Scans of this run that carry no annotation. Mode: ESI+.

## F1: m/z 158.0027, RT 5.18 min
| m/z | rel. int. |
|---|---|
| 78.9971 | 8 |
| 84.9597 | 4 |
| 90.9766 | 3 |
| 97.0075 | 44 |
| 102.0912 | 4 |
| 106.9918 | 42 |
| 112.0756 | 3 |
| 112.1119 | 4 |
| 125.0024 | 100 |

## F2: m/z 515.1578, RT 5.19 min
| m/z | rel. int. |
|---|---|
| 56.9652 | 7 |
| 84.9595 | 6 |
| 85.0283 | 4 |
| 98.9753 | 5 |
| 116.9861 | 5 |
| 124.9908 | 4 |
| 143.0012 | 8 |
| 161.0123 | 6 |
| 171.1378 | 26 |
| 185.0117 | 16 |
| 197.8421 | 4 |
| 225.0435 | 100 |
| 232.9281 | 35 |
| 243.0540 | 40 |
| 244.1739 | 4 |
| 250.9383 | 19 |
| 251.0587 | 5 |
| 263.0597 | 7 |
| 265.0739 | 9 |
| 267.0526 | 6 |
| 275.0591 | 9 |
| 293.0689 | 20 |
| 305.0708 | 6 |
| 362.8861 | 6 |
| 395.1148 | 19 |
| 469.1542 | 6 |
| 487.1642 | 9 |
| 515.1584 | 5 |

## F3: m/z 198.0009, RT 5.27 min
| m/z | rel. int. |
|---|---|
| 56.9652 | 5 |
| 84.9598 | 18 |
| 95.0492 | 5 |
| 97.0075 | 14 |
| 102.9704 | 4 |
| 106.9918 | 42 |
| 113.9636 | 4 |
| 125.0025 | 88 |
| 138.0910 | 5 |
| 156.9746 | 8 |
| 158.0027 | 38 |
| 163.9627 | 13 |
| 170.1174 | 10 |
| 174.9849 | 100 |
| 175.9556 | 9 |
| 176.0128 | 19 |
| 180.1015 | 5 |
| 184.9606 | 5 |
| 198.0008 | 42 |

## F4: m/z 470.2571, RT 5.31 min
| m/z | rel. int. |
|---|---|
| 97.8752 | 3 |
| 171.1371 | 7 |
| 429.2297 | 21 |
| 447.2419 | 100 |
| 448.2443 | 16 |
| 465.2508 | 11 |
| 470.2521 | 3 |

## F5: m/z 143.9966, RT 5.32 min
| m/z | rel. int. |
|---|---|
| 56.9652 | 14 |
| 62.9294 | 8 |
| 70.0128 | 17 |
| 79.0180 | 100 |
| 84.9597 | 78 |
| 88.0231 | 43 |
| 98.0963 | 5 |
| 99.0440 | 3 |
| 102.9701 | 17 |
| 103.9554 | 5 |
| 120.0235 | 6 |
| 120.9807 | 7 |
| 121.9660 | 49 |
| 122.0191 | 8 |

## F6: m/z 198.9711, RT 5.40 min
| m/z | rel. int. |
|---|---|
| 74.0967 | 8 |
| 78.9972 | 3 |
| 84.9597 | 14 |
| 97.0076 | 16 |
| 102.9704 | 3 |
| 106.9919 | 40 |
| 125.0025 | 100 |
| 128.9508 | 5 |
| 146.9611 | 3 |
| 158.0028 | 41 |
| 163.9629 | 4 |
| 174.9850 | 20 |
| 175.9556 | 5 |
| 176.0129 | 23 |
| 176.9807 | 10 |
| 184.9606 | 3 |

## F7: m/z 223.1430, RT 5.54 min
| m/z | rel. int. |
|---|---|
| 73.0287 | 4 |
| 84.9599 | 4 |
| 90.9767 | 6 |
| 95.0491 | 4 |
| 113.9636 | 26 |
| 131.9743 | 10 |
| 137.9641 | 4 |
| 141.9584 | 19 |
| 155.9745 | 20 |
| 156.9825 | 6 |
| 158.9701 | 4 |
| 159.9693 | 22 |
| 176.9805 | 100 |
| 177.0068 | 4 |
| 177.9563 | 12 |
| 177.9793 | 6 |
| 181.1333 | 8 |
| 181.9855 | 6 |
| 182.9019 | 4 |
| 194.9911 | 20 |
| 195.1489 | 8 |
| 199.9963 | 98 |
| 200.9723 | 15 |
| 200.9968 | 7 |
| 223.1431 | 9 |

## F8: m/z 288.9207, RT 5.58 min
| m/z | rel. int. |
|---|---|
| 90.9766 | 100 |
| 220.9346 | 23 |

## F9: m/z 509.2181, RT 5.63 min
| m/z | rel. int. |
|---|---|
| 86.0965 | 3 |
| 111.8865 | 4 |
| 136.9308 | 16 |
| 154.9415 | 53 |
| 172.9523 | 100 |
| 190.9618 | 33 |
| 192.9564 | 5 |
| 210.9679 | 63 |
| 227.2009 | 46 |
| 228.9784 | 98 |
| 246.9887 | 28 |
| 285.0035 | 15 |
| 299.1885 | 9 |
| 317.1983 | 5 |
| 357.2874 | 4 |
| 379.1559 | 8 |
| 417.1695 | 6 |
| 435.1814 | 78 |
| 436.1858 | 16 |
| 453.1902 | 48 |
| 509.2157 | 63 |

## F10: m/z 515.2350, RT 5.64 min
| m/z | rel. int. |
|---|---|
| 52.9395 | 3 |
| 52.9718 | 4 |
| 77.1037 | 4 |
| 171.1376 | 6 |
| 198.9742 | 100 |
| 214.9899 | 5 |
| 232.9273 | 33 |
| 250.9387 | 24 |
| 299.2578 | 6 |
| 358.7062 | 5 |
| 423.1872 | 80 |
| 424.1951 | 8 |
| 432.2051 | 6 |
| 515.2336 | 17 |

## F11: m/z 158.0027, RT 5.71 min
| m/z | rel. int. |
|---|---|
| 78.9971 | 7 |
| 84.9597 | 6 |
| 86.0964 | 3 |
| 90.9765 | 7 |
| 97.0075 | 42 |
| 102.0912 | 5 |
| 106.9919 | 39 |
| 112.0755 | 5 |
| 112.1120 | 8 |
| 125.0024 | 100 |
| 128.0193 | 3 |

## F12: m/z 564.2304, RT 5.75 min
| m/z | rel. int. |
|---|---|
| 70.0658 | 4 |
| 87.9738 | 5 |
| 96.0282 | 4 |
| 123.1164 | 5 |
| 139.0878 | 4 |
| 311.1886 | 65 |
| 323.1901 | 9 |
| 329.1996 | 33 |
| 435.1888 | 10 |
| 443.2469 | 100 |
| 444.2543 | 21 |
| 461.2560 | 90 |
| 462.2610 | 17 |
| 523.2035 | 77 |
| 524.2089 | 8 |
| 541.2122 | 9 |

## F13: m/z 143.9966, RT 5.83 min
| m/z | rel. int. |
|---|---|
| 56.9652 | 14 |
| 62.9294 | 7 |
| 70.0128 | 16 |
| 79.0180 | 100 |
| 84.9597 | 47 |
| 88.0231 | 44 |
| 98.0963 | 5 |
| 102.9701 | 11 |
| 103.9554 | 5 |
| 120.0236 | 3 |
| 120.9807 | 4 |
| 121.9660 | 45 |
| 122.0190 | 5 |

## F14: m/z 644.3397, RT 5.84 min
| m/z | rel. int. |
|---|---|
| 56.9653 | 8 |
| 136.9215 | 6 |
| 154.9319 | 32 |
| 172.9426 | 100 |
| 190.9531 | 75 |
| 195.9585 | 40 |
| 213.9692 | 26 |
| 521.2594 | 12 |
| 522.2667 | 4 |
| 539.2714 | 54 |
| 540.2735 | 9 |
| 557.2832 | 16 |

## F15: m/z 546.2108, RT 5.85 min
| m/z | rel. int. |
|---|---|
| 61.9543 | 6 |
| 250.9626 | 8 |
| 299.1918 | 7 |
| 426.1669 | 24 |
| 485.1591 | 100 |
| 500.2027 | 11 |
| 505.2254 | 7 |

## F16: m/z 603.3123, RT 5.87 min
| m/z | rel. int. |
|---|---|
| 56.9652 | 6 |
| 113.9470 | 4 |
| 136.9216 | 5 |
| 154.9319 | 35 |
| 172.9426 | 100 |
| 190.9531 | 68 |
| 195.9584 | 23 |
| 213.9691 | 16 |
| 307.6820 | 5 |
| 521.2592 | 31 |
| 539.2725 | 38 |
| 540.2711 | 7 |
| 557.2811 | 6 |

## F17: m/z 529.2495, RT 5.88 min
| m/z | rel. int. |
|---|---|
| 124.9371 | 4 |
| 142.9385 | 10 |
| 198.9741 | 100 |
| 313.2731 | 8 |
| 437.2040 | 76 |
| 438.2060 | 5 |
| 529.2507 | 26 |

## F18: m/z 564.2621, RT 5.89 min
| m/z | rel. int. |
|---|---|
| 136.9308 | 9 |
| 154.9413 | 29 |
| 172.9523 | 68 |
| 190.9628 | 19 |
| 192.9576 | 3 |
| 210.9676 | 33 |
| 228.9783 | 65 |
| 246.9886 | 23 |
| 285.0043 | 14 |
| 303.0148 | 5 |
| 313.2032 | 11 |
| 331.2143 | 4 |
| 375.1605 | 3 |
| 393.1709 | 15 |
| 431.1872 | 9 |
| 449.1973 | 60 |
| 467.2065 | 32 |
| 523.2339 | 100 |
| 524.2406 | 10 |

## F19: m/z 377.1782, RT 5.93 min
| m/z | rel. int. |
|---|---|
| 70.9746 | 3 |
| 95.0851 | 4 |
| 227.2004 | 81 |
| 287.9300 | 4 |
| 290.8954 | 55 |
| 308.9059 | 36 |
| 335.1863 | 5 |
| 377.1784 | 100 |

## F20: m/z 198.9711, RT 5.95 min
| m/z | rel. int. |
|---|---|
| 74.0966 | 15 |
| 84.9597 | 15 |
| 97.0076 | 15 |
| 100.0753 | 7 |
| 106.9918 | 46 |
| 125.0024 | 100 |
| 128.9505 | 7 |
| 153.1017 | 4 |
| 158.0027 | 41 |
| 163.9629 | 5 |
| 174.9846 | 15 |
| 175.9552 | 4 |
| 176.0128 | 25 |
| 176.9809 | 9 |
| 181.0975 | 4 |
| 184.9608 | 4 |

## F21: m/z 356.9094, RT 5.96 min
| m/z | rel. int. |
|---|---|
| 90.9766 | 100 |
| 220.9345 | 58 |
| 288.9211 | 20 |

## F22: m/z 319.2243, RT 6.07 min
| m/z | rel. int. |
|---|---|
| 60.0449 | 5 |
| 81.0706 | 3 |
| 84.0808 | 3 |
| 95.0855 | 3 |
| 228.1246 | 3 |
| 232.8137 | 3 |
| 278.9034 | 4 |
| 319.2242 | 100 |

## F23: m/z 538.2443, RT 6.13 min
| m/z | rel. int. |
|---|---|
| 136.9309 | 6 |
| 154.9416 | 18 |
| 172.9522 | 31 |
| 190.9626 | 8 |
| 197.9836 | 14 |
| 210.9679 | 24 |
| 215.9947 | 7 |
| 228.9786 | 19 |
| 254.0094 | 4 |
| 393.1715 | 9 |
| 431.1862 | 11 |
| 436.2122 | 4 |
| 449.1974 | 100 |
| 450.2008 | 9 |
| 467.2083 | 10 |
| 492.2395 | 47 |
| 493.2429 | 5 |

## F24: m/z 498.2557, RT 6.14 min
| m/z | rel. int. |
|---|---|
| 57.0703 | 3 |
| 62.9821 | 6 |
| 71.0858 | 5 |
| 95.0855 | 3 |
| 124.9373 | 14 |
| 155.0102 | 5 |
| 167.9796 | 52 |
| 185.9904 | 5 |
| 199.1692 | 3 |
| 216.9852 | 4 |
| 234.9974 | 6 |
| 327.2888 | 32 |
| 437.2036 | 100 |
| 438.2068 | 13 |
| 455.2147 | 4 |
| 498.2565 | 44 |

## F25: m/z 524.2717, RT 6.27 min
| m/z | rel. int. |
|---|---|
| 62.9821 | 9 |
| 124.9376 | 16 |
| 167.9797 | 57 |
| 185.9898 | 7 |
| 234.9954 | 7 |
| 353.3057 | 5 |
| 463.2195 | 100 |
| 464.2249 | 8 |
| 524.2708 | 40 |

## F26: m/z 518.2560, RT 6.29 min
| m/z | rel. int. |
|---|---|
| 72.0233 | 4 |
| 154.9420 | 8 |
| 172.9522 | 26 |
| 210.9680 | 17 |
| 228.9790 | 17 |
| 339.2225 | 6 |
| 457.2021 | 17 |
| 475.2120 | 100 |
| 476.2158 | 18 |
| 486.9187 | 5 |

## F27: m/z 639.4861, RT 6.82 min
| m/z | rel. int. |
|---|---|
| 321.2094 | 41 |
| 339.2205 | 100 |
| 340.2240 | 9 |
| 357.2311 | 64 |
| 358.2345 | 5 |
| 375.2418 | 5 |
| 380.2469 | 3 |
| 639.4861 | 10 |

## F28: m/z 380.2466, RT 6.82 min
| m/z | rel. int. |
|---|---|
| 321.2094 | 44 |
| 322.2125 | 4 |
| 339.2206 | 100 |
| 340.2238 | 10 |
| 357.2311 | 52 |
| 358.2347 | 6 |
| 375.2419 | 4 |

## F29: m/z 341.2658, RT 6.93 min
| m/z | rel. int. |
|---|---|
| 62.0747 | 2 |
| 62.9819 | 2 |
| 87.0439 | 9 |
| 90.9767 | 10 |
| 124.1518 | 2 |
| 163.8686 | 2 |
| 179.0401 | 2 |
| 193.8237 | 3 |
| 204.9342 | 3 |
| 216.9274 | 2 |
| 276.9555 | 2 |
| 294.9632 | 3 |
| 312.8763 | 4 |
| 322.8535 | 2 |
| 341.2658 | 100 |

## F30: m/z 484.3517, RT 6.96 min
| m/z | rel. int. |
|---|---|
| 51.0254 | 2 |
| 54.9934 | 2 |
| 84.0807 | 3 |
| 85.1019 | 2 |
| 94.0323 | 2 |
| 105.8579 | 2 |
| 220.0441 | 3 |
| 321.2764 | 66 |
| 322.2792 | 4 |
| 327.1077 | 3 |
| 412.3935 | 3 |
| 438.8289 | 10 |
| 484.3520 | 100 |

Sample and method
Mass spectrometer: Q Exactive
Study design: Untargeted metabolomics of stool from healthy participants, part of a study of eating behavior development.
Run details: method: C18 RP-UHPLC, Q Exactive, positive mode; run type: blank
Project: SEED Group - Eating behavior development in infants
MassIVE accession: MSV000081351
